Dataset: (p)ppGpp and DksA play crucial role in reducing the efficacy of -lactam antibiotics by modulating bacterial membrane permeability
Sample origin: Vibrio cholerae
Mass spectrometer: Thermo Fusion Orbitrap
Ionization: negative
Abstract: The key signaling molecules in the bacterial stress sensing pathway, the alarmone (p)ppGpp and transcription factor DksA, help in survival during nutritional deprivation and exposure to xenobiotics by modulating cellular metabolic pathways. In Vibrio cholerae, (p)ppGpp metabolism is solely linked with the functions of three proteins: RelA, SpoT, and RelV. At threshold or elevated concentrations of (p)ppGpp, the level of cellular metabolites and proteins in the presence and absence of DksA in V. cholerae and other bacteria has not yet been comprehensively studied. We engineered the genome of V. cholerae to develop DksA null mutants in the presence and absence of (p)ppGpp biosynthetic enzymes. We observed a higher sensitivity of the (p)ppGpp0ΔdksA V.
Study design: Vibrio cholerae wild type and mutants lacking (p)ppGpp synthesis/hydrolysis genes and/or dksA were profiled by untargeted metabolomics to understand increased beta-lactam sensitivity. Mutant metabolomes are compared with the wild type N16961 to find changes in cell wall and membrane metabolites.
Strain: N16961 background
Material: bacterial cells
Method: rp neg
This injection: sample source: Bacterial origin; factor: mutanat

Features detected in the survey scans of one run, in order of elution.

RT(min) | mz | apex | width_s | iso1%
9.36 | 363.0055 | 2.9e4 | 30 | -
9.36 | 356.9957 | 2.9e4 | 34 | -
9.36 | 357.0153 | 2.7e4 | 34 | -
9.36 | 377.0039 | 2.7e4 | 45 | -
9.36 | 463.0019 | 2.4e4 | 68 | -
9.36 | 424.9863 | 2.3e4 | 48 | -
9.36 | 345.0149 | 2.2e4 | 25 | -
9.36 | 431.0324 | 2.1e4 | 45 | -
9.36 | 588.8980 | 2.1e4 | 82 | -
9.36 | 401.0050 | 2.0e4 | 7 | -
9.36 | 545.0240 | 1.9e4 | 78 | -
9.36 | 613.0121 | 1.9e4 | 73 | -
9.36 | 369.0152 | 1.9e4 | 23 | -
9.36 | 349.0090 | 1.7e4 | 36 | -
9.36 | 463.0385 | 1.7e4 | 48 | -
9.36 | 467.0333 | 1.6e4 | 45 | -
9.36 | 454.9777 | 1.6e4 | 23 | -
9.36 | 308.9779 | 1.5e4 | 7 | -
9.36 | 527.0344 | 1.2e4 | 48 | -
9.39 | 518.9898 | 3.1e4 | 52 | -
9.39 | 393.0163 | 3.0e4 | 39 | -
9.39 | 392.9806 | 3.0e4 | 25 | -
9.39 | 481.0291 | 2.9e4 | 52 | -
9.39 | 485.0239 | 2.6e4 | 52 | -
9.39 | 429.0165 | 2.6e4 | 53 | -
9.39 | 497.0604 | 1.5e4 | 20 | -
9.42 | 332.9791 | 2.0e4 | 7 | -
9.45 | 362.9878 | 2.3e4 | 46 | -
9.48 | 375.0059 | 3.3e4 | 36 | -
9.48 | 364.9850 | 2.5e4 | 18 | -
9.48 | 330.9993 | 2.2e4 | 20 | -
9.50 | 380.9961 | 3.0e4 | 23 | -
9.50 | 471.0080 | 2.8e4 | 64 | -
9.50 | 384.9901 | 2.7e4 | 41 | -
9.50 | 401.0214 | 2.2e4 | 30 | -
9.50 | 421.0283 | 1.5e4 | 20 | -
9.53 | 503.0145 | 2.8e4 | 59 | -
9.53 | 427.0009 | 2.6e4 | 41 | -
9.53 | 509.0236 | 1.7e4 | 57 | -
9.56 | 447.0073 | 3.3e4 | 55 | -
9.56 | 629.0241 | 2.6e4 | 50 | -
9.56 | 368.9793 | 2.6e4 | 48 | -
9.56 | 413.0043 | 2.6e4 | 71 | -
9.56 | 387.0060 | 2.5e4 | 37 | -
9.56 | 439.0187 | 2.4e4 | 29 | -
9.56 | 475.0195 | 2.4e4 | 50 | -
9.56 | 425.0044 | 2.3e4 | 57 | -
9.56 | 513.0353 | 2.3e4 | 50 | -
9.56 | 527.0142 | 2.2e4 | 68 | -
9.56 | 409.0104 | 2.1e4 | 45 | -
9.56 | 395.0136 | 2.0e4 | 64 | -
9.56 | 489.0352 | 1.8e4 | 25 | -
9.56 | 413.0214 | 1.8e4 | 23 | -
9.56 | 495.0448 | 1.6e4 | 23 | -
9.56 | 499.0398 | 1.5e4 | 14 | -
9.59 | 399.0058 | 3.3e4 | 39 | -
9.59 | 316.9839 | 3.3e4 | 7 | -
9.59 | 565.0479 | 3.1e4 | 45 | -
9.59 | 511.0008 | 2.9e4 | 41 | -
9.59 | 497.0043 | 2.9e4 | 52 | -
9.59 | 511.0200 | 2.9e4 | 46 | -
9.59 | 461.0038 | 2.8e4 | 45 | -
9.59 | 431.0124 | 2.8e4 | 36 | -
9.59 | 479.0135 | 2.8e4 | 54 | -
9.59 | 443.0133 | 2.7e4 | 48 | -
9.59 | 521.0049 | 2.7e4 | 55 | -
9.59 | 538.9958 | 2.4e4 | 48 | -
9.59 | 444.9916 | 2.4e4 | 43 | -
9.59 | 412.9854 | 2.3e4 | 37 | -
9.59 | 661.0302 | 2.2e4 | 41 | -
9.59 | 597.0543 | 2.2e4 | 36 | -
9.59 | 476.9978 | 2.2e4 | 48 | -
9.59 | 478.9947 | 2.1e4 | 50 | -
9.59 | 545.0416 | 2.1e4 | 43 | -
9.59 | 593.0235 | 2.1e4 | 57 | -
9.59 | 547.0573 | 2.0e4 | 43 | -
9.59 | 477.0170 | 2.0e4 | 66 | -
9.59 | 378.9831 | 2.0e4 | 20 | -
9.59 | 406.9763 | 1.9e4 | 39 | -
9.59 | 493.0292 | 1.9e4 | 52 | -
9.59 | 433.0278 | 1.8e4 | 21 | -
9.59 | 407.0143 | 1.8e4 | 46 | -
9.59 | 627.0274 | 1.8e4 | 62 | -
9.59 | 498.9839 | 1.6e4 | 41 | -
9.59 | 473.0229 | 1.6e4 | 30 | -
9.59 | 575.0328 | 1.6e4 | 32 | -
9.59 | 631.0027 | 1.5e4 | 62 | -
9.59 | 663.0086 | 1.5e4 | 50 | -
9.59 | 577.0311 | 1.5e4 | 64 | -
9.59 | 459.0254 | 1.4e4 | 16 | -
9.62 | 457.0095 | 3.3e4 | 30 | -
9.62 | 579.0271 | 2.9e4 | 52 | -
9.62 | 550.9957 | 2.9e4 | 55 | -
9.62 | 450.9825 | 2.8e4 | 41 | -
9.62 | 348.9901 | 2.5e4 | 20 | -
9.62 | 512.9983 | 2.4e4 | 66 | -
9.62 | 559.0205 | 2.2e4 | 48 | -
9.62 | 543.0263 | 2.2e4 | 57 | -
9.62 | 595.0021 | 2.2e4 | 57 | -
9.62 | 711.0274 | 2.1e4 | 36 | -
9.62 | 568.9867 | 2.1e4 | 46 | -
9.62 | 515.0510 | 2.0e4 | 39 | -
9.62 | 693.0367 | 1.9e4 | 39 | -
9.62 | 495.0272 | 1.7e4 | 84 | -
9.62 | 336.9730 | 1.7e4 | 21 | -
9.62 | 525.0355 | 1.4e4 | 34 | -
9.65 | 531.0260 | 3.4e4 | 48 | -
9.65 | 563.0322 | 3.3e4 | 45 | -
9.65 | 615.0450 | 3.2e4 | 41 | -
9.65 | 665.0415 | 3.1e4 | 32 | -
9.65 | 404.9967 | 2.9e4 | 29 | -
9.65 | 645.0356 | 2.8e4 | 34 | -
9.65 | 632.9990 | 2.8e4 | 43 | -
9.65 | 506.9891 | 2.7e4 | 46 | -
9.65 | 665.0054 | 2.7e4 | 36 | -
9.65 | 679.0210 | 2.7e4 | 36 | -
9.65 | 697.0479 | 2.7e4 | 36 | -
9.65 | 451.0189 | 2.6e4 | 39 | -
9.65 | 577.0114 | 2.5e4 | 54 | -
9.65 | 647.0508 | 2.4e4 | 32 | -
9.65 | 611.0139 | 2.4e4 | 45 | -
9.65 | 571.0017 | 2.4e4 | 45 | -
9.65 | 507.0258 | 2.3e4 | 39 | -
9.65 | 491.0136 | 2.3e4 | 43 | -
9.65 | 476.9795 | 2.3e4 | 34 | -
9.65 | 585.0177 | 2.2e4 | 50 | -
9.65 | 643.0203 | 2.1e4 | 39 | -
9.65 | 442.9954 | 2.1e4 | 59 | -
9.65 | 589.0295 | 2.0e4 | 36 | -
9.65 | 679.0567 | 1.9e4 | 30 | -
9.65 | 530.9894 | 1.9e4 | 64 | -
9.65 | 635.0145 | 1.9e4 | 41 | -
9.65 | 517.0299 | 1.9e4 | 48 | -
9.65 | 593.0427 | 1.9e4 | 43 | -
9.65 | 320.9780 | 1.8e4 | 20 | -
9.65 | 629.0601 | 1.8e4 | 25 | -
9.65 | 567.0269 | 1.8e4 | 48 | -
9.65 | 645.0183 | 1.7e4 | 70 | -
9.65 | 643.0392 | 1.7e4 | 34 | -
9.65 | 541.0301 | 1.6e4 | 45 | -
9.65 | 641.0239 | 1.6e4 | 43 | -
9.65 | 577.0475 | 1.6e4 | 30 | -
9.65 | 474.9823 | 1.6e4 | 41 | -
9.65 | 667.0210 | 1.6e4 | 45 | -
9.65 | 536.9807 | 1.6e4 | 37 | -
9.68 | 469.0091 | 3.3e4 | 34 | -
9.68 | 488.9985 | 3.2e4 | 52 | -
9.68 | 493.0102 | 3.2e4 | 45 | -
9.68 | 701.0232 | 3.1e4 | 37 | -
9.68 | 514.9951 | 3.1e4 | 48 | -
9.68 | 414.9818 | 3.0e4 | 12 | -
9.68 | 647.0147 | 2.8e4 | 45 | -
9.68 | 545.0048 | 2.8e4 | 62 | -
9.68 | 481.0119 | 2.4e4 | 84 | -
9.68 | 456.9917 | 2.3e4 | 59 | -
9.68 | 561.0363 | 2.3e4 | 59 | -
9.68 | 459.0073 | 2.3e4 | 37 | -
9.68 | 488.9796 | 2.1e4 | 43 | -
9.68 | 733.0294 | 2.1e4 | 36 | -
9.68 | 611.0333 | 2.1e4 | 50 | -
9.68 | 438.9826 | 2.1e4 | 48 | -
9.68 | 627.0081 | 2.0e4 | 45 | -
9.68 | 523.0197 | 1.9e4 | 34 | -
9.68 | 659.0146 | 1.8e4 | 36 | -
9.68 | 593.0052 | 1.7e4 | 52 | -
9.68 | 677.0052 | 1.6e4 | 34 | -
9.68 | 653.0049 | 1.6e4 | 36 | -
9.68 | 579.0638 | 1.6e4 | 29 | -
9.68 | 418.9762 | 1.5e4 | 27 | -
9.68 | 441.0164 | 1.5e4 | 27 | -
9.68 | 709.0484 | 1.5e4 | 21 | -
9.68 | 631.0394 | 1.5e4 | 21 | -
9.71 | 449.0031 | 3.2e4 | 32 | -
9.71 | 600.9927 | 2.8e4 | 36 | -
9.71 | 663.0263 | 2.7e4 | 39 | -
9.71 | 520.9858 | 2.6e4 | 41 | -
9.71 | 695.0325 | 2.3e4 | 37 | -
9.71 | 446.9879 | 2.3e4 | 34 | -
9.71 | 535.0206 | 2.2e4 | 61 | -
9.71 | 719.0138 | 2.2e4 | 37 | -
9.71 | 521.0229 | 1.7e4 | 41 | -
9.71 | 462.9824 | 1.7e4 | 36 | -
9.71 | 571.0386 | 1.6e4 | 30 | -
9.71 | 644.9989 | 1.6e4 | 37 | -
9.71 | 673.0298 | 1.4e4 | 25 | -
9.71 | 468.9733 | 1.2e4 | 11 | -
9.74 | 525.0165 | 2.7e4 | 41 | -
9.74 | 715.0388 | 2.6e4 | 34 | -
9.74 | 489.0157 | 2.6e4 | 37 | -
9.74 | 430.9953 | 2.4e4 | 75 | -
9.74 | 553.0113 | 2.3e4 | 54 | -
9.74 | 603.0081 | 2.3e4 | 39 | -
9.74 | 557.0233 | 2.2e4 | 43 | -
9.74 | 677.0419 | 2.1e4 | 39 | -
9.74 | 620.9985 | 1.9e4 | 34 | -
9.74 | 398.9872 | 1.9e4 | 20 | -
9.74 | 659.0514 | 1.9e4 | 36 | -
9.74 | 483.0247 | 1.8e4 | 29 | -
9.74 | 661.0108 | 1.8e4 | 41 | -
9.74 | 515.0311 | 1.8e4 | 20 | -
